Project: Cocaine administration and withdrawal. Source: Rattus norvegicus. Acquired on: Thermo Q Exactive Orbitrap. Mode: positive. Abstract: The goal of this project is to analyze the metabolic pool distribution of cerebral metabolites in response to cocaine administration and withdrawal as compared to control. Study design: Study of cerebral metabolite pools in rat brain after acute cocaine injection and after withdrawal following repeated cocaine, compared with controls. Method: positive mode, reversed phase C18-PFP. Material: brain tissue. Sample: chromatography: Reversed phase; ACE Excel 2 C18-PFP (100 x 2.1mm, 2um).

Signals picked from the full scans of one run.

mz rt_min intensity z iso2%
883.4 3.79 5.8e4 1 -
900.4 3.79 5.7e4 - -
193.2 3.79 5.4e4 - -
902.7 3.79 4.6e4 - -
436.4 3.79 4.0e4 - -
230.1 3.80 5.4e4 - -
899.6 3.80 5.1e4 - -
898.8 3.80 3.8e4 - -
895.4 3.80 3.4e4 - -
887.5 3.80 3.4e4 - -
892.6 3.80 3.3e4 - -
879.1 3.80 3.2e4 - -
228.0 3.81 1.3e5 1 -
165.1 3.81 8.4e4 - -
95.6 3.81 6.8e4 - -
315.0 3.81 5.4e4 - -
233.2 3.81 3.5e4 - -
902.2 3.81 3.2e4 - -
211.1 3.81 6.4e4 - -
885.7 3.81 4.8e4 1 -
606.3 3.81 4.1e4 - -
953.7 3.81 3.2e4 - -
458.9 3.82 9.3e4 1 29
450.4 3.82 5.8e4 - -
864.4 3.82 5.1e4 1 -
929.9 3.82 4.9e4 - -
858.4 3.83 1.1e5 1 -
875.0 3.83 8.5e4 1 27
872.5 3.83 7.4e4 - -
930.7 3.83 4.9e4 - -
351.1 3.83 4.3e4 - -
869.8 3.83 3.2e4 - -
714.8 3.83 6.1e4 - -
317.2 3.83 5.7e4 - -
823.8 3.83 3.8e4 - -
206.1 3.84 1.3e5 - -
779.7 3.84 1.2e5 - -
952.8 3.84 9.9e4 - -
333.2 3.84 7.2e4 - -
189.1 3.84 6.5e4 - -
157.2 3.84 3.4e4 - -
868.1 3.84 3.4e4 - -
959.3 3.84 3.1e4 - -
857.5 3.85 8.2e4 - -
628.4 3.85 6.0e4 - -
548.6 3.85 3.9e4 - -
374.3 3.85 3.5e4 - -
659.9 3.85 3.3e4 - -
482.4 3.85 5.4e4 1 -
926.9 3.85 4.7e4 1 -
334.2 3.86 1.1e5 - -
352.2 3.86 1.0e5 1 -
472.3 3.86 7.3e4 - -
391.0 3.86 7.3e4 - -
325.3 3.86 5.7e4 - -
402.1 3.86 5.5e4 - -
403.1 3.86 4.6e4 - -
925.9 3.86 4.5e4 - -
629.2 3.86 4.0e4 - -
871.3 3.86 3.3e4 - -
411.1 3.86 3.3e4 - -
415.1 3.86 3.2e4 - -
318.1 3.87 1.3e5 - -
626.1 3.87 1.3e5 - -
480.9 3.87 1.1e5 1 -
324.3 3.87 1.1e5 - -
627.1 3.87 9.2e4 - -
799.5 3.87 9.1e4 - -
634.7 3.87 5.6e4 - -
401.1 3.87 5.5e4 - -
657.2 3.87 5.5e4 - -
949.7 3.87 5.4e4 - -
404.1 3.87 4.6e4 - -
410.1 3.87 4.5e4 - -
966.6 3.87 4.4e4 - -
134.2 3.87 4.0e4 - -
656.0 3.87 3.7e4 - -
387.2 3.87 3.6e4 - -
633.5 3.87 3.6e4 - -
414.2 3.87 3.5e4 - -
969.4 3.87 3.4e4 - -
725.0 3.87 1.0e5 1 17
650.5 3.87 5.3e4 - -
412.1 3.87 3.9e4 - -
735.0 3.87 3.7e4 - -
859.9 3.87 3.7e4 - -
800.1 3.87 3.5e4 - -
329.9 3.87 3.2e4 - -
976.8 3.88 8.4e4 1 -
740.5 3.88 4.6e4 1 -
980.4 3.88 4.4e4 - -
335.2 3.88 3.8e4 - -
922.8 3.88 3.4e4 - -
208.5 3.88 3.4e4 - -
991.9 3.88 3.2e4 - -
970.7 3.89 9.3e4 - -
222.1 3.89 8.1e4 - -
981.4 3.89 7.2e4 - -
745.9 3.89 6.3e4 - -
190.1 3.89 6.2e4 - -
526.3 3.89 3.6e4 - -
173.0 3.89 1.4e5 - -
978.4 3.89 5.4e4 - -
971.3 3.89 4.2e4 - -
916.8 3.89 3.6e4 - -
504.3 3.90 5.1e4 - -
672.7 3.90 3.5e4 - -
502.8 3.91 7.7e4 - -
494.4 3.91 6.6e4 1 -
846.0 3.91 4.9e4 - -
781.6 3.91 3.6e4 - -
513.8 3.91 3.5e4 - -
284.1 3.91 3.3e4 - -
224.1 3.91 5.2e4 - -
838.7 3.92 5.6e4 - -
832.4 3.92 5.4e4 - -
849.4 3.92 4.0e4 - -
914.0 3.92 3.5e4 1 -
854.5 3.92 3.5e4 - -
983.3 3.92 3.5e4 1 -
212.0 3.93 1.3e5 - -
294.2 3.93 8.1e4 1 20
974.0 3.93 5.9e4 - -
963.9 3.93 5.7e4 - -
159.2 3.93 5.4e4 - -
898.3 3.93 4.5e4 - -
191.2 3.93 4.4e4 - -
849.7 3.93 4.0e4 - -
975.8 3.93 1.2e5 - -
147.1 3.93 8.9e4 - -
293.1 3.93 7.4e4 - -
895.1 3.93 7.1e4 1 -
988.5 3.93 5.0e4 - -
810.4 3.93 4.9e4 - -
998.4 3.93 4.8e4 1 -
810.9 3.93 4.0e4 - -
999.7 3.93 4.0e4 - -
861.8 3.93 4.0e4 - -
979.8 3.93 3.6e4 - -
152.2 3.93 3.6e4 - -
792.8 3.93 3.4e4 - -
900.8 3.93 3.4e4 1 -
887.8 3.93 3.3e4 - -
179.1 3.93 3.2e4 - -
967.6 3.94 7.1e4 - -
797.7 3.94 6.6e4 - -
965.2 3.94 6.0e4 1 -
524.9 3.94 5.8e4 - -
840.8 3.94 5.4e4 - -
789.5 3.94 5.3e4 1 -
526.2 3.94 5.3e4 1 -
642.3 3.94 5.3e4 - -
968.9 3.94 5.0e4 - -
996.7 3.94 4.9e4 - -
318.2 3.94 4.1e4 - -
906.8 3.94 4.0e4 - -
837.4 3.94 3.8e4 - -
795.0 3.95 6.3e4 - -
853.6 3.95 5.6e4 - -
855.9 3.95 5.6e4 - -
536.0 3.95 5.6e4 - -
317.2 3.95 5.3e4 - -
821.1 3.95 5.0e4 - -
899.3 3.95 4.8e4 1 -
867.8 3.95 4.6e4 - -
516.3 3.95 4.2e4 - -
902.1 3.95 4.0e4 - -
814.7 3.95 3.8e4 1 -
964.3 3.95 3.6e4 - -
819.9 3.95 3.5e4 - -
481.3 3.95 3.3e4 - -
289.1 3.95 3.3e4 - -
220.1 3.96 1.5e5 - -
821.5 3.96 8.9e4 - -
807.8 3.96 6.7e4 1 -
905.0 3.96 5.9e4 - -
850.4 3.96 5.3e4 - -
836.8 3.96 4.5e4 - -
942.5 3.96 3.8e4 1 -
811.9 3.96 3.2e4 - -
305.2 3.96 7.7e4 - -
835.7 3.96 4.1e4 - -
843.8 3.96 3.8e4 1 -
824.1 3.97 8.1e4 1 -
164.1 3.97 5.6e4 - -
813.2 3.97 4.7e4 - -
770.5 3.97 4.3e4 1 -
818.2 3.97 3.9e4 - -
857.2 3.97 3.7e4 - -
858.9 3.97 3.6e4 - -
800.6 3.97 3.5e4 - -
826.5 3.97 3.2e4 - -
836.3 3.98 7.4e4 - -
841.7 3.98 5.3e4 - -
763.3 3.98 3.7e4 - -
556.1 3.98 1.1e5 - -
772.6 3.98 4.8e4 - -
242.1 3.98 3.7e4 - -
881.6 3.98 3.3e4 - -
869.1 3.98 3.2e4 - -
548.4 3.99 5.1e4 - -
862.2 4.00 3.4e4 - -
298.2 4.00 3.7e4 - -
877.8 4.00 3.6e4 - -
688.5 4.00 3.3e4 - -
374.2 4.01 4.2e4 - -
868.2 4.01 3.6e4 - -
932.7 4.01 3.5e4 - -
875.2 4.01 3.5e4 - -
866.5 4.01 3.5e4 - -
773.5 4.02 7.7e4 - -
785.9 4.02 5.4e4 - -
570.3 4.02 5.3e4 - -
428.4 4.02 4.8e4 - -
781.6 4.02 3.9e4 - -
879.2 4.02 3.7e4 - -
246.2 4.02 3.2e4 - -
936.6 4.02 7.9e4 - -
782.8 4.02 6.9e4 1 -
568.9 4.02 6.3e4 - -
391.1 4.02 5.2e4 - -
964.8 4.02 4.9e4 - -
922.5 4.02 3.7e4 - -
809.4 4.02 3.5e4 - -
560.3 4.02 3.4e4 - -
767.8 4.03 1.1e5 - -
980.9 4.03 9.5e4 1 -
787.0 4.03 6.7e4 1 -
721.2 4.03 6.4e4 - -
797.2 4.03 5.8e4 - -
789.8 4.03 5.6e4 - -
917.4 4.03 4.6e4 1 -
781.0 4.03 4.5e4 - -
895.0 4.03 4.5e4 - -
810.5 4.03 4.4e4 - -
903.2 4.03 4.1e4 - -
926.4 4.03 4.0e4 1 -
334.3 4.03 3.7e4 - -
914.4 4.03 3.6e4 - -
981.1 4.04 7.3e4 1 -
869.8 4.04 6.2e4 1 -
788.9 4.04 5.9e4 - -
966.6 4.04 5.3e4 - -
808.0 4.04 4.3e4 - -
306.2 4.04 3.8e4 - -
897.3 4.04 3.8e4 - -
986.9 4.04 3.8e4 - -
802.8 4.04 3.6e4 - -
894.1 4.04 3.4e4 - -
726.6 4.04 3.2e4 - -
975.9 4.05 5.5e4 - -
966.1 4.05 5.4e4 - -
972.7 4.05 4.3e4 1 -
802.3 4.05 3.7e4 - -
780.5 4.05 3.2e4 - -
956.9 4.05 1.5e5 - -
960.0 4.05 7.9e4 1 -
969.5 4.05 6.0e4 1 -
764.2 4.05 6.0e4 - -
592.4 4.05 4.1e4 1 -
977.6 4.05 4.0e4 1 -
875.5 4.05 4.0e4 1 -
946.7 4.05 3.8e4 1 -
769.7 4.05 3.4e4 - -
994.9 4.05 3.2e4 - -
405.8 4.06 1.0e5 - -
600.3 4.06 9.4e4 - -
591.0 4.06 6.1e4 - -
965.4 4.06 4.3e4 - -
982.3 4.06 3.8e4 - -
949.6 4.07 4.3e4 - -
816.8 4.07 3.3e4 - -
948.5 4.07 3.9e4 - -
129.2 4.08 7.1e4 - -
975.1 4.08 5.9e4 - -
995.8 4.08 4.5e4 - -
929.3 4.08 3.2e4 - -
300.4 4.09 5.4e4 - -
614.4 4.09 3.7e4 - -
211.4 4.09 1.4e5 - -
161.1 4.09 8.0e4 - -
194.3 4.09 7.6e4 - -
302.2 4.09 4.3e4 - -
156.1 4.09 4.2e4 - -
228.1 4.09 3.9e4 - -
326.0 4.10 5.5e4 1 -
95.8 4.11 1.1e5 - -
360.3 4.11 5.4e4 - -
865.2 4.11 3.5e4 - -
845.5 4.11 9.3e4 - -
855.4 4.11 7.4e4 - -
869.6 4.11 6.0e4 - -
922.9 4.11 4.8e4 - -
817.3 4.11 4.5e4 - -
839.4 4.11 3.8e4 - -
853.1 4.11 3.4e4 - -
861.0 4.11 3.3e4 - -
909.9 4.12 1.1e5 1 -
842.0 4.12 9.0e4 1 -
861.4 4.12 7.9e4 1 -
817.9 4.12 7.5e4 - -
819.3 4.12 6.9e4 - -
870.4 4.12 6.7e4 1 -
859.3 4.12 6.0e4 - -
799.3 4.12 5.5e4 1 -
858.5 4.12 5.2e4 - -
888.1 4.12 5.0e4 - -
857.5 4.12 4.0e4 - -
955.3 4.12 3.9e4 - -
804.3 4.12 3.8e4 - -
645.9 4.12 3.6e4 - -
872.5 4.12 3.6e4 - -
823.0 4.12 3.6e4 - -
418.0 4.12 3.3e4 - -
626.5 4.12 3.3e4 - -
758.3 4.12 3.2e4 - -
750.7 4.13 1.4e5 - -
913.9 4.13 1.3e5 - -
818.8 4.13 1.2e5 - -
751.5 4.13 1.1e5 1 -
915.8 4.13 9.5e4 - -
826.3 4.13 8.3e4 1 -
913.0 4.13 6.0e4 - -
956.4 4.13 4.4e4 - -
926.6 4.13 4.4e4 1 -
867.7 4.13 4.2e4 - -
996.8 4.13 4.0e4 - -
864.2 4.13 3.9e4 - -
845.1 4.13 3.9e4 - -
125.2 4.13 3.7e4 - -
833.8 4.13 3.7e4 - -
763.1 4.13 3.4e4 - -
773.3 4.13 3.3e4 - -
894.7 4.14 1.1e5 1 -
914.6 4.14 9.4e4 - -
820.5 4.14 7.9e4 1 -
793.8 4.14 7.1e4 1 -
826.9 4.14 7.0e4 - -
900.0 4.14 6.2e4 1 -
929.8 4.14 6.2e4 - -
835.4 4.14 6.1e4 1 -
753.1 4.14 5.9e4 - -
926.1 4.14 5.5e4 1 -
952.0 4.14 5.3e4 - -
901.4 4.14 5.3e4 - -
928.9 4.14 4.9e4 - -
825.8 4.14 4.8e4 - -
830.9 4.14 4.6e4 - -
938.0 4.14 4.5e4 - -
937.4 4.14 4.5e4 - -
921.1 4.14 4.1e4 - -
923.8 4.14 3.8e4 - -
856.5 4.14 3.8e4 - -
726.4 4.14 3.7e4 - -
888.7 4.14 3.7e4 - -
887.3 4.14 3.3e4 - -
988.9 4.14 3.2e4 1 -
873.6 4.14 1.1e5 - -
879.9 4.14 1.1e5 - -
975.4 4.14 1.1e5 1 -
894.1 4.14 1.0e5 - -
955.7 4.14 6.5e4 - -
831.9 4.14 6.1e4 1 -
917.4 4.14 4.8e4 - -
899.1 4.14 4.6e4 - -
921.8 4.14 4.5e4 1 -
994.9 4.14 4.2e4 - -
812.3 4.14 4.0e4 - -
882.3 4.14 3.7e4 1 -
879.4 4.15 1.1e5 - -
735.2 4.15 6.2e4 - -
451.4 4.15 4.8e4 - -
834.8 4.15 4.6e4 - -
851.1 4.15 4.5e4 - -
444.0 4.15 4.2e4 - -
656.8 4.15 3.9e4 - -
874.2 4.15 3.8e4 - -
911.9 4.15 3.7e4 - -
981.6 4.15 3.7e4 - -
438.4 4.15 3.6e4 - -
964.1 4.15 3.5e4 - -
432.7 4.15 3.2e4 - -
975.1 4.16 5.4e4 - -
346.2 4.16 5.1e4 - -
426.4 4.16 4.9e4 - -
729.7 4.16 4.3e4 - -
298.3 4.16 3.3e4 - -
665.8 4.16 6.2e4 - -
730.4 4.16 5.8e4 - -
214.1 4.16 5.1e4 - -
316.2 4.16 3.4e4 - -
450.4 4.16 3.2e4 - -
453.2 4.17 3.3e4 - -
315.2 4.17 3.2e4 - -
785.7 4.18 7.4e4 1 -
466.2 4.18 5.2e4 - -
459.6 4.18 3.6e4 - -
447.3 4.18 3.5e4 - -
942.6 4.18 1.5e5 1 -
224.2 4.18 6.2e4 - -
